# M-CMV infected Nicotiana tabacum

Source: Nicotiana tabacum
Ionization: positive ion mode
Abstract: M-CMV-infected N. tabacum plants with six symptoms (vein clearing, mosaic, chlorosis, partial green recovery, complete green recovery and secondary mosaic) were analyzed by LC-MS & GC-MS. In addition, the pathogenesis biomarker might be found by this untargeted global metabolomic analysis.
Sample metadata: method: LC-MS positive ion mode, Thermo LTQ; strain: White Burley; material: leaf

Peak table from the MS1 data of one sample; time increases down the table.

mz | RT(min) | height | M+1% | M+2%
992.1 | 5.01 | 9.2e4 | - | -
345.4 | 5.04 | 7.0e4 | - | -
318.5 | 5.04 | 6.6e4 | 27 | 11
356.1 | 5.04 | 5.6e4 | - | -
361.4 | 5.04 | 6.8e4 | 25 | -
311.3 | 5.05 | 1.7e5 | - | -
330.4 | 5.05 | 1.4e5 | 20 | 18
483.3 | 5.06 | 1.4e5 | - | -
478.3 | 5.06 | 1.0e5 | 20 | -
990.7 | 5.06 | 5.9e4 | 90 | -
328.2 | 5.06 | 4.1e5 | 24 | -
333.3 | 5.07 | 2.0e5 | 20 | -
257.2 | 5.07 | 6.9e4 | - | -
275.2 | 5.08 | 2.1e5 | 20 | 10
631.5 | 5.08 | 1.2e5 | 37 | 11
626.3 | 5.08 | 7.8e4 | 24 | 11
381.4 | 5.10 | 6.1e4 | 23 | -
343.4 | 5.11 | 7.0e4 | - | -
332.1 | 5.12 | 3.0e5 | 23 | -
337.3 | 5.12 | 2.0e5 | - | -
95.6 | 5.13 | 8.6e4 | - | -
294.2 | 5.13 | 7.2e4 | - | -
511.4 | 5.13 | 6.4e4 | - | -
432.2 | 5.13 | 1.8e6 | 25 | 5
437.4 | 5.13 | 4.4e5 | 21 | 5
851.1 | 5.13 | 1.0e5 | - | -
248.2 | 5.13 | 1.0e5 | - | -
303.3 | 5.14 | 1.5e5 | - | -
330.3 | 5.14 | 9.7e4 | 24 | -
338.2 | 5.14 | 8.2e4 | 29 | -
657.5 | 5.14 | 7.7e4 | 37 | -
305.3 | 5.14 | 7.4e4 | 28 | -
652.1 | 5.14 | 7.3e4 | 36 | -
799.6 | 5.14 | 5.6e4 | - | -
343.4 | 5.15 | 1.5e5 | 25 | -
645.5 | 5.16 | 6.1e5 | 32 | -
640.3 | 5.16 | 4.0e5 | 34 | 10
287.2 | 5.18 | 8.5e4 | - | -
328.2 | 5.18 | 6.9e4 | 36 | -
345.4 | 5.19 | 1.3e5 | - | -
305.3 | 5.19 | 7.2e4 | - | -
591.5 | 5.21 | 1.3e5 | 46 | -
244.1 | 5.21 | 1.0e5 | 25 | 12
310.2 | 5.21 | 5.6e4 | - | -
687.5 | 5.21 | 1.5e5 | 40 | 15
659.4 | 5.23 | 7.4e5 | 31 | 12
654.3 | 5.23 | 5.9e5 | 32 | 9
653.5 | 5.23 | 8.5e4 | - | -
324.4 | 5.24 | 5.7e6 | 23 | 3
346.5 | 5.24 | 1.1e6 | 22 | 4
647.3 | 5.24 | 4.7e5 | 36 | 12
646.4 | 5.24 | 1.6e5 | - | -
669.5 | 5.25 | 2.5e5 | - | -
345.5 | 5.25 | 2.5e5 | - | -
377.3 | 5.25 | 1.3e5 | 27 | -
322.5 | 5.25 | 1.2e5 | - | -
668.5 | 5.25 | 1.1e5 | - | -
645.5 | 5.25 | 8.6e4 | - | -
296.2 | 5.25 | 1.1e5 | 20 | -
683.0 | 5.25 | 6.5e4 | - | -
235.2 | 5.26 | 7.7e4 | - | -
701.5 | 5.27 | 1.1e5 | 43 | 11
341.3 | 5.27 | 6.2e4 | - | -
671.6 | 5.27 | 1.5e5 | 37 | 12
666.3 | 5.27 | 8.6e4 | 40 | -
249.3 | 5.28 | 1.0e5 | - | -
338.4 | 5.29 | 5.8e5 | 28 | 9
697.2 | 5.29 | 1.1e5 | 40 | -
360.3 | 5.30 | 4.7e5 | 19 | -
365.3 | 5.30 | 2.0e5 | 22 | 10
675.5 | 5.30 | 8.7e4 | 47 | 16
255.3 | 5.32 | 6.6e5 | 18 | 2
277.3 | 5.32 | 9.8e4 | - | -
220.2 | 5.32 | 7.7e4 | 22 | -
279.2 | 5.32 | 4.0e6 | 18 | 2
579.0 | 5.32 | 9.5e5 | 29 | 6
301.3 | 5.32 | 9.5e5 | 17 | -
573.6 | 5.32 | 1.3e5 | - | -
181.1 | 5.32 | 6.9e4 | - | -
503.6 | 5.32 | 5.4e4 | - | -
509.5 | 5.33 | 5.5e5 | 27 | 6
504.3 | 5.33 | 4.1e5 | 24 | 5
295.8 | 5.33 | 1.1e5 | - | -
293.2 | 5.33 | 8.7e4 | - | -
325.4 | 5.33 | 6.1e4 | - | -
577.2 | 5.33 | 5.6e4 | - | -
578.4 | 5.34 | 1.5e5 | - | -
289.3 | 5.34 | 1.1e5 | - | -
271.2 | 5.34 | 9.5e4 | - | -
205.2 | 5.34 | 8.3e4 | - | -
554.7 | 5.34 | 6.3e4 | - | -
329.4 | 5.34 | 6.2e4 | - | -
288.3 | 5.35 | 5.6e4 | - | -
399.3 | 5.36 | 9.8e4 | 19 | -
965.9 | 5.39 | 1.9e5 | 57 | 23
699.7 | 5.39 | 1.6e6 | 39 | 11
694.3 | 5.39 | 9.3e5 | 31 | -
310.3 | 5.39 | 6.0e4 | - | -
353.4 | 5.39 | 5.7e4 | 34 | -
295.3 | 5.40 | 1.1e5 | - | -
767.4 | 5.40 | 6.8e4 | 44 | 24
960.4 | 5.41 | 9.9e4 | 50 | 20
397.3 | 5.41 | 5.4e4 | 25 | -
289.3 | 5.41 | 2.3e6 | 31 | 5
329.4 | 5.41 | 1.3e6 | 23 | 3
635.1 | 5.41 | 9.1e5 | 37 | -
271.3 | 5.41 | 7.0e5 | 21 | 15
303.3 | 5.41 | 1.9e5 | - | -
559.6 | 5.41 | 1.5e5 | 57 | -
632.5 | 5.41 | 1.5e5 | - | -
633.6 | 5.41 | 1.0e5 | 43 | -
324.1 | 5.42 | 9.1e5 | 18 | -
306.1 | 5.42 | 2.9e5 | 18 | -
309.4 | 5.43 | 9.9e4 | 30 | -
304.1 | 5.43 | 7.4e5 | - | -
309.3 | 5.43 | 1.3e5 | 23 | -
287.2 | 5.43 | 5.6e4 | - | -
537.6 | 5.45 | 7.4e5 | 32 | 7
532.2 | 5.45 | 3.7e5 | 27 | 7
605.3 | 5.45 | 5.7e4 | 38 | -
696.5 | 5.46 | 7.4e4 | - | -
701.7 | 5.47 | 2.8e5 | 32 | -
316.2 | 5.48 | 9.6e4 | - | -
299.2 | 5.48 | 8.6e4 | - | -
635.3 | 5.48 | 9.3e5 | 44 | -
271.4 | 5.48 | 6.1e5 | 21 | 4
634.6 | 5.48 | 1.4e5 | - | -
305.5 | 5.48 | 1.4e5 | - | -
289.3 | 5.49 | 1.9e6 | 20 | 3
329.4 | 5.49 | 1.1e6 | 20 | 4
306.1 | 5.49 | 6.1e5 | 22 | 3
577.3 | 5.49 | 8.1e4 | - | -
303.3 | 5.49 | 7.3e4 | - | -
520.6 | 5.50 | 7.7e4 | 23 | 17
747.7 | 5.50 | 5.5e4 | 65 | -
745.7 | 5.51 | 8.9e4 | 40 | -
318.2 | 5.51 | 6.7e4 | 28 | -
654.3 | 5.52 | 3.7e5 | 38 | 7
379.2 | 5.52 | 2.3e5 | 24 | 9
637.5 | 5.52 | 1.7e5 | 37 | 12
601.5 | 5.53 | 1.1e5 | - | -
780.7 | 5.53 | 1.1e5 | 52 | 24
583.5 | 5.53 | 7.1e4 | 36 | -
659.7 | 5.53 | 6.7e4 | 63 | -
760.8 | 5.53 | 5.7e4 | 59 | -
933.8 | 5.53 | 5.6e4 | 56 | -
723.8 | 5.53 | 2.2e5 | 48 | 11
677.6 | 5.53 | 7.5e4 | 44 | -
324.2 | 5.53 | 7.3e4 | - | -
691.7 | 5.53 | 7.0e4 | 41 | -
703.7 | 5.53 | 5.4e4 | 56 | -
837.1 | 5.54 | 5.6e4 | - | -
769.8 | 5.55 | 1.9e6 | 46 | 12
758.8 | 5.55 | 2.1e5 | 50 | -
520.7 | 5.55 | 5.9e4 | - | -
764.5 | 5.55 | 1.8e6 | 45 | 15
885.7 | 5.55 | 5.3e5 | 59 | 27
585.7 | 5.55 | 1.6e5 | 46 | 15
763.8 | 5.56 | 3.2e5 | - | -
837.5 | 5.57 | 6.3e4 | 55 | -
325.4 | 5.58 | 1.4e5 | 25 | -
320.2 | 5.58 | 1.1e5 | 35 | 10
908.7 | 5.60 | 1.4e5 | 47 | -
329.4 | 5.60 | 5.3e4 | - | -
332.2 | 5.61 | 1.2e5 | 27 | -
717.7 | 5.61 | 6.2e4 | 47 | -
337.4 | 5.61 | 5.9e4 | 24 | -
907.7 | 5.63 | 2.5e5 | - | -
893.7 | 5.63 | 1.7e5 | - | -
496.6 | 5.63 | 8.8e4 | 22 | -
721.8 | 5.63 | 6.3e4 | 41 | -
372.3 | 5.63 | 6.0e4 | - | -
731.8 | 5.65 | 1.5e5 | 35 | 10
959.8 | 5.66 | 2.7e6 | 55 | 18
954.5 | 5.66 | 9.3e5 | 53 | 14
444.3 | 5.66 | 1.5e5 | 22 | 8
613.7 | 5.66 | 1.1e5 | 42 | -
953.8 | 5.67 | 1.2e5 | - | -
743.7 | 5.67 | 7.0e4 | 35 | -
536.2 | 5.68 | 1.4e5 | - | -
537.3 | 5.68 | 8.3e4 | - | -
538.2 | 5.68 | 6.3e4 | 45 | 19
699.7 | 5.68 | 1.2e5 | - | -
797.8 | 5.69 | 7.5e4 | 48 | 28
412.4 | 5.69 | 5.7e4 | - | -
785.8 | 5.70 | 5.7e4 | 53 | -
829.8 | 5.72 | 1.9e5 | 42 | -
601.6 | 5.72 | 1.5e5 | 39 | 15
256.3 | 5.73 | 2.1e5 | 23 | -
306.2 | 5.73 | 1.6e5 | 30 | -
289.2 | 5.73 | 1.2e5 | 25 | -
915.8 | 5.73 | 1.1e5 | 54 | 26
311.3 | 5.73 | 8.3e4 | 24 | -
831.9 | 5.73 | 8.0e4 | - | -
686.3 | 5.74 | 5.6e4 | - | -
783.8 | 5.76 | 8.2e4 | 53 | -
872.8 | 5.76 | 8.8e5 | - | -
282.4 | 5.76 | 1.7e5 | 15 | -
96.0 | 5.76 | 1.3e5 | - | -
874.8 | 5.76 | 8.5e4 | - | -
